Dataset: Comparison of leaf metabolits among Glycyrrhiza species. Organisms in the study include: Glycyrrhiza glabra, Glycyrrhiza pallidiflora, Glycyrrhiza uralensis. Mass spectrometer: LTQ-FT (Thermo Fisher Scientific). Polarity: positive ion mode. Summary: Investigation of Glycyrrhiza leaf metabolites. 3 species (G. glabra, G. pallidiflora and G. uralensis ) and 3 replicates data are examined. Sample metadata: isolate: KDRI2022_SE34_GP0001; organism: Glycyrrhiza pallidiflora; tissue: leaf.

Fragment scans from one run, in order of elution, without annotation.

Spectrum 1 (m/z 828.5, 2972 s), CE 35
465.3 ... 4%
533.3 ... 75%
534.3 ... 21%
535.3 ... 100%
536.3 ... 27%
757.4 ... 6%

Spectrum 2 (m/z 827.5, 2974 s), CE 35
465.2 ... 6%
533.3 ... 73%
535.3 ... 100%
757.4 ... 7%

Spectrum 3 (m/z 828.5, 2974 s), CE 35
465.3 ... 5%
533.3 ... 72%
534.3 ... 22%
535.3 ... 100%
536.3 ... 30%
757.4 ... 5%

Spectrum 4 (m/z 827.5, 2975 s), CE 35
465.3 ... 5%
533.3 ... 70%
535.3 ... 100%
757.4 ... 6%

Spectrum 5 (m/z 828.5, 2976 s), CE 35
465.3 ... 5%
533.3 ... 75%
534.5 ... 25%
535.4 ... 100%
536.4 ... 24%
757.4 ... 6%

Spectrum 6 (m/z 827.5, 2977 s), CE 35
465.3 ... 5%
533.3 ... 70%
535.3 ... 100%
757.4 ... 7%

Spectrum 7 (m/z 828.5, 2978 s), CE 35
465.3 ... 4%
533.3 ... 69%
534.3 ... 24%
535.3 ... 100%
536.3 ... 38%
757.4 ... 6%

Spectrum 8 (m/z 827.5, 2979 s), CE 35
465.3 ... 5%
533.3 ... 65%
535.3 ... 100%
757.4 ... 7%

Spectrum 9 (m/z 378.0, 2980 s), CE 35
310.0 ... 100%

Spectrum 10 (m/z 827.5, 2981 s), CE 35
465.3 ... 4%
533.3 ... 67%
535.3 ... 100%
757.5 ... 6%

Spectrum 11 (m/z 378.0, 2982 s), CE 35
310.0 ... 100%

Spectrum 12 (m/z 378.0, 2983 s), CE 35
310.0 ... 100%

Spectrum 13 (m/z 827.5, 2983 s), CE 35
465.3 ... 4%
533.3 ... 66%
535.3 ... 100%
757.4 ... 7%

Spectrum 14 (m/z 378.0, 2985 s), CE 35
310.0 ... 100%

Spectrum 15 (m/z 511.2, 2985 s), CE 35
391.2 ... 100%
392.2 ... 8%

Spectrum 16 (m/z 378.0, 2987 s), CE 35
310.0 ... 100%

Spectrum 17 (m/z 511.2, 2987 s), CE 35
391.2 ... 100%
392.2 ... 8%

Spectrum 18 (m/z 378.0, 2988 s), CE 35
310.0 ... 100%

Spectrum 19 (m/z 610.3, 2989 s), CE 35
195.1 ... 15%
236.2 ... 7%
365.3 ... 11%
366.2 ... 6%
368.2 ... 11%
397.2 ... 93%
398.2 ... 34%
436.1 ... 15%
437.2 ... 4%
448.2 ... 100%
449.2 ... 35%
577.3 ... 22%
578.3 ... 12%
592.3 ... 4%

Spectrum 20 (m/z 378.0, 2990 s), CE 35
310.0 ... 100%

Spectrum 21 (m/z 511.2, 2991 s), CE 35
391.2 ... 100%
392.3 ... 8%

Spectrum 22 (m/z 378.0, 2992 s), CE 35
310.0 ... 100%

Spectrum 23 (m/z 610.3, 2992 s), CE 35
195.1 ... 15%
236.1 ... 8%
365.3 ... 11%
366.3 ... 5%
368.2 ... 11%
397.2 ... 93%
398.2 ... 35%
436.2 ... 14%
437.3 ... 4%
448.2 ... 100%
449.2 ... 34%
577.3 ... 21%
578.3 ... 12%

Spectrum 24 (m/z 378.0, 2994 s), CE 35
309.9 ... 100%

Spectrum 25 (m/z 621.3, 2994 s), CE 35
561.3 ... 100%
589.2 ... 5%
593.3 ... 6%

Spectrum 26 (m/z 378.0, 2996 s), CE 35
310.0 ... 100%

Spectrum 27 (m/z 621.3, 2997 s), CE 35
561.3 ... 100%
589.2 ... 5%
593.3 ... 5%

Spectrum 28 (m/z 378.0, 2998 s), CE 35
310.0 ... 100%

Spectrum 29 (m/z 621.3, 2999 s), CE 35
561.3 ... 100%
589.3 ... 4%
593.3 ... 6%

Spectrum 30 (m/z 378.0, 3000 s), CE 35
310.0 ... 100%

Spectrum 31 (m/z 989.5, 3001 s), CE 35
519.3 ... 10%
681.4 ... 100%
711.3 ... 37%
827.5 ... 13%

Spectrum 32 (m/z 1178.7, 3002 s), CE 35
754.2 ... 4%
897.1 ... 6%
924.8 ... 6%
1081.8 ... 16%
1082.6 ... 100%
1083.7 ... 10%
1084.5 ... 35%
1122.5 ... 7%
1140.5 ... 26%
1162.7 ... 7%

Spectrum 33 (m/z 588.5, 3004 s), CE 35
305.3 ... 20%
317.9 ... 36%
376.2 ... 23%
377.2 ... 57%
393.3 ... 85%
405.9 ... 45%
459.3 ... 29%
468.6 ... 73%
481.4 ... 28%
485.2 ... 18%
537.9 ... 32%
538.7 ... 32%
555.4 ... 55%
557.2 ... 17%
561.5 ... 32%
571.3 ... 44%
578.3 ... 100%
580.4 ... 40%

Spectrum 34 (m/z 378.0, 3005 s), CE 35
310.0 ... 100%

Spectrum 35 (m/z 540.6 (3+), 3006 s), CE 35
245.3 ... 27%
404.8 ... 41%
435.3 ... 58%
466.8 ... 64%
483.0 ... 100%
483.7 ... 46%
485.7 ... 33%
489.6 ... 30%
491.1 ... 34%
503.9 ... 42%
505.8 ... 32%
510.9 ... 48%
522.2 ... 26%
527.4 ... 30%
529.3 ... 47%
532.0 ... 67%
532.8 ... 24%
801.4 ... 24%

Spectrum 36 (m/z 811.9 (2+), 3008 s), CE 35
666.3 ... 15%
667.1 ... 7%
680.3 ... 52%
681.0 ... 27%
722.9 ... 12%
723.6 ... 8%
728.2 ... 7%
736.8 ... 100%
737.5 ... 63%
788.6 ... 26%
793.3 ... 5%
794.1 ... 12%
802.2 ... 9%
1066.5 ... 8%
1164.6 ... 9%
1165.6 ... 21%
1166.6 ... 11%
1222.6 ... 9%

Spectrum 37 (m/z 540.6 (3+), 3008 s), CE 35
440.2 ... 29%
441.2 ... 45%
483.1 ... 100%
484.0 ... 27%
485.5 ... 19%
489.3 ... 17%
490.7 ... 22%
494.5 ... 32%
512.4 ... 26%
522.2 ... 17%
523.2 ... 18%
528.4 ... 27%
530.9 ... 38%
531.5 ... 44%
532.3 ... 19%
561.2 ... 16%
679.5 ... 29%
680.1 ... 16%

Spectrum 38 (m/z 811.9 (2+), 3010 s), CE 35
666.3 ... 13%
667.1 ... 5%
680.3 ... 50%
681.1 ... 19%
723.0 ... 16%
728.2 ... 6%
736.9 ... 100%
737.6 ... 38%
788.6 ... 23%
793.7 ... 10%
802.4 ... 7%
1066.5 ... 7%
1164.5 ... 8%
1165.5 ... 20%
1166.5 ... 8%
1222.6 ... 8%

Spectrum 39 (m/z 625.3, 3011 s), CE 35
381.2 ... 8%
395.2 ... 16%
413.2 ... 43%
593.3 ... 10%
607.3 ... 100%

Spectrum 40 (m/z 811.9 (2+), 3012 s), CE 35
666.2 ... 14%
667.1 ... 6%
680.3 ... 51%
681.0 ... 27%
723.1 ... 15%
728.6 ... 5%
736.8 ... 100%
737.5 ... 56%
788.6 ... 29%
794.1 ... 10%
802.3 ... 11%
1065.5 ... 5%
1066.5 ... 8%
1067.5 ... 4%
1164.6 ... 10%
1165.6 ... 17%
1166.6 ... 9%
1222.6 ... 9%

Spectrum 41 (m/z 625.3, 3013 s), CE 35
381.2 ... 10%
395.2 ... 15%
413.2 ... 42%
593.3 ... 10%
607.3 ... 100%

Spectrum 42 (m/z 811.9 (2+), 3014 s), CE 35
666.3 ... 14%
667.0 ... 7%
680.3 ... 54%
681.1 ... 19%
723.1 ... 17%
728.2 ... 6%
736.8 ... 100%
737.5 ... 52%
788.6 ... 26%
793.7 ... 10%
794.6 ... 5%
802.2 ... 10%
1066.5 ... 7%
1164.5 ... 10%
1165.5 ... 20%
1166.5 ... 8%
1222.5 ... 8%
1223.6 ... 4%

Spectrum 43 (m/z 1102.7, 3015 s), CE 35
339.1 ... 6%
485.3 ... 22%
486.3 ... 16%
504.2 ... 4%
607.3 ... 9%
608.3 ... 4%
647.3 ... 30%
648.4 ... 12%
665.3 ... 100%
666.4 ... 29%
891.4 ... 6%
892.4 ... 10%
970.4 ... 4%
971.5 ... 5%
1043.4 ... 13%
1044.5 ... 8%
1083.6 ... 22%
1084.7 ... 25%

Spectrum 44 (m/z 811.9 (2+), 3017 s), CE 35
666.3 ... 14%
667.0 ... 10%
680.3 ... 54%
681.0 ... 36%
723.1 ... 23%
728.1 ... 7%
736.8 ... 100%
737.5 ... 81%
788.4 ... 14%
789.1 ... 19%
793.8 ... 13%
794.6 ... 6%
802.2 ... 10%
1066.5 ... 9%
1164.5 ... 10%
1165.6 ... 22%
1166.6 ... 14%
1222.6 ... 9%

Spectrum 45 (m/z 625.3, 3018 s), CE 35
381.2 ... 8%
395.2 ... 15%
413.2 ... 44%
593.4 ... 10%
607.3 ... 100%

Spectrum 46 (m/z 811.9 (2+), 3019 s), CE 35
666.2 ... 14%
667.1 ... 9%
680.3 ... 56%
681.0 ... 34%
723.1 ... 23%
728.1 ... 7%
736.8 ... 100%
737.5 ... 84%
788.7 ... 33%
793.8 ... 12%
794.5 ... 7%
802.3 ... 9%
1066.5 ... 10%
1164.6 ... 9%
1165.6 ... 23%
1166.6 ... 12%
1222.6 ... 8%
1223.6 ... 6%

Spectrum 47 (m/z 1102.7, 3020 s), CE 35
339.2 ... 7%
391.3 ... 5%
485.3 ... 23%
486.2 ... 19%
504.3 ... 6%
607.3 ... 10%
608.4 ... 6%
647.3 ... 30%
648.3 ... 15%
665.3 ... 100%
666.4 ... 56%
891.4 ... 7%
892.4 ... 10%
893.3 ... 5%
1043.4 ... 12%
1044.5 ... 14%
1083.6 ... 19%
1084.6 ... 33%

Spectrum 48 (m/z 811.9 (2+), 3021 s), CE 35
666.3 ... 15%
667.0 ... 9%
680.3 ... 51%
681.0 ... 32%
722.8 ... 11%
723.6 ... 9%
728.3 ... 5%
736.8 ... 100%
737.5 ... 68%
788.7 ... 26%
793.7 ... 11%
794.6 ... 6%
802.2 ... 10%
1066.5 ... 8%
1164.5 ... 9%
1165.6 ... 20%
1166.6 ... 11%
1222.6 ... 9%

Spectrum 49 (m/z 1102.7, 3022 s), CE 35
339.2 ... 8%
485.3 ... 22%
486.3 ... 16%
504.3 ... 4%
607.3 ... 12%
608.3 ... 6%
647.3 ... 27%
648.3 ... 16%
665.3 ... 100%
666.3 ... 52%
891.4 ... 6%
892.4 ... 10%
970.6 ... 4%
971.6 ... 5%
1043.4 ... 10%
1044.5 ... 14%
1083.6 ... 18%
1084.6 ... 29%

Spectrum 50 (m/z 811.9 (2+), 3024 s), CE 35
666.2 ... 14%
667.0 ... 8%
680.3 ... 53%
680.9 ... 19%
722.9 ... 14%
723.6 ... 8%
736.8 ... 100%
737.4 ... 42%
738.0 ... 11%
788.4 ... 18%
789.0 ... 13%
793.7 ... 12%
802.2 ... 9%
1066.5 ... 8%
1164.6 ... 9%
1165.6 ... 21%
1166.5 ... 10%
1222.6 ... 8%

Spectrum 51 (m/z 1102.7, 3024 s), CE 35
339.1 ... 9%
485.3 ... 24%
486.3 ... 18%
504.3 ... 7%
607.3 ... 9%
608.4 ... 6%
647.3 ... 31%
648.3 ... 23%
665.3 ... 100%
666.4 ... 74%
891.4 ... 7%
892.4 ... 13%
893.5 ... 6%
971.5 ... 7%
1043.4 ... 11%
1044.5 ... 22%
1083.7 ... 18%
1084.6 ... 39%

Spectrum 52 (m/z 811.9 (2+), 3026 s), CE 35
666.3 ... 13%
667.0 ... 8%
680.3 ... 52%
681.0 ... 25%
722.8 ... 14%
723.5 ... 5%
728.1 ... 5%
736.8 ... 100%
737.5 ... 59%
788.6 ... 27%
793.7 ... 9%
794.6 ... 5%
802.5 ... 6%
1066.5 ... 7%
1164.5 ... 8%
1165.6 ... 21%
1166.5 ... 9%
1222.6 ... 9%

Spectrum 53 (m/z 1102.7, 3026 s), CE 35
339.3 ... 9%
485.3 ... 23%
486.3 ... 16%
504.3 ... 6%
607.3 ... 9%
647.3 ... 27%
648.4 ... 17%
665.3 ... 100%
666.3 ... 47%
891.3 ... 6%
892.4 ... 9%
893.5 ... 4%
970.4 ... 4%
971.5 ... 5%
1043.4 ... 11%
1044.5 ... 12%
1083.5 ... 19%
1084.6 ... 27%

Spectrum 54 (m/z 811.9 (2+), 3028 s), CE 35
666.3 ... 13%
667.1 ... 6%
680.3 ... 46%
680.9 ... 18%
722.9 ... 13%
723.5 ... 5%
728.5 ... 5%
736.9 ... 100%
737.6 ... 37%
788.5 ... 16%
789.1 ... 9%
793.8 ... 10%
802.2 ... 7%
1066.5 ... 8%
1164.6 ... 8%
1165.6 ... 18%
1166.6 ... 8%
1222.6 ... 8%

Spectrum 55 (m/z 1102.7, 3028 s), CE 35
339.2 ... 6%
485.3 ... 21%
486.3 ... 13%
504.3 ... 4%
607.3 ... 9%
632.3 ... 4%
647.3 ... 25%
648.3 ... 13%
665.3 ... 100%
666.3 ... 40%
891.4 ... 7%
892.3 ... 10%
970.4 ... 4%
1043.4 ... 13%
1044.4 ... 9%
1083.6 ... 19%
1084.6 ... 25%

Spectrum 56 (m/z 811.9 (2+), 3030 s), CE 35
666.6 ... 23%
680.2 ... 56%
680.9 ... 41%
681.5 ... 10%
722.8 ... 12%
723.5 ... 18%
736.8 ... 100%
737.4 ... 93%
738.0 ... 29%
788.7 ... 36%
793.8 ... 11%
794.6 ... 11%
802.3 ... 10%
1066.6 ... 11%
1164.5 ... 11%
1165.6 ... 22%
1166.6 ... 18%
1222.6 ... 10%

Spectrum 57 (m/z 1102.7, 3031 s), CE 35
339.1 ... 7%
485.3 ... 21%
486.3 ... 16%
504.3 ... 5%
607.3 ... 11%
647.3 ... 27%
648.3 ... 12%
665.3 ... 100%
666.3 ... 38%
891.4 ... 7%
892.3 ... 10%
971.5 ... 5%
1043.4 ... 14%
1044.5 ... 11%
1083.6 ... 21%
1084.7 ... 23%

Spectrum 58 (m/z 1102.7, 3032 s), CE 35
339.1 ... 7%
485.3 ... 20%
486.3 ... 15%
504.2 ... 6%
514.3 ... 4%
607.2 ... 9%
647.3 ... 32%
648.3 ... 14%
665.3 ... 100%
666.3 ... 42%
891.3 ... 6%
892.4 ... 11%
970.6 ... 4%
971.6 ... 4%
1043.4 ... 12%
1044.4 ... 11%
1083.6 ... 20%
1084.6 ... 24%

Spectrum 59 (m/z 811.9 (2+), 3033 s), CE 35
666.3 ... 14%
667.1 ... 5%
680.3 ... 51%
681.1 ... 23%
722.9 ... 13%
723.6 ... 6%
728.5 ... 5%
736.8 ... 100%
737.5 ... 50%
788.6 ... 24%
794.1 ... 11%
802.2 ... 9%
995.5 ... 4%
1066.5 ... 8%
1164.5 ... 8%
1165.6 ... 18%
1166.6 ... 8%
1222.6 ... 8%

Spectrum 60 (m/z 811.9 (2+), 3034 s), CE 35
666.6 ... 16%
680.3 ... 56%
681.1 ... 19%
723.2 ... 16%
728.2 ... 6%
736.8 ... 100%
737.5 ... 47%
788.6 ... 27%
793.4 ... 5%
794.1 ... 8%
802.2 ... 8%
995.5 ... 5%
1065.5 ... 4%
1066.5 ... 8%
1164.5 ... 9%
1165.6 ... 20%
1166.6 ... 8%
1222.6 ... 9%
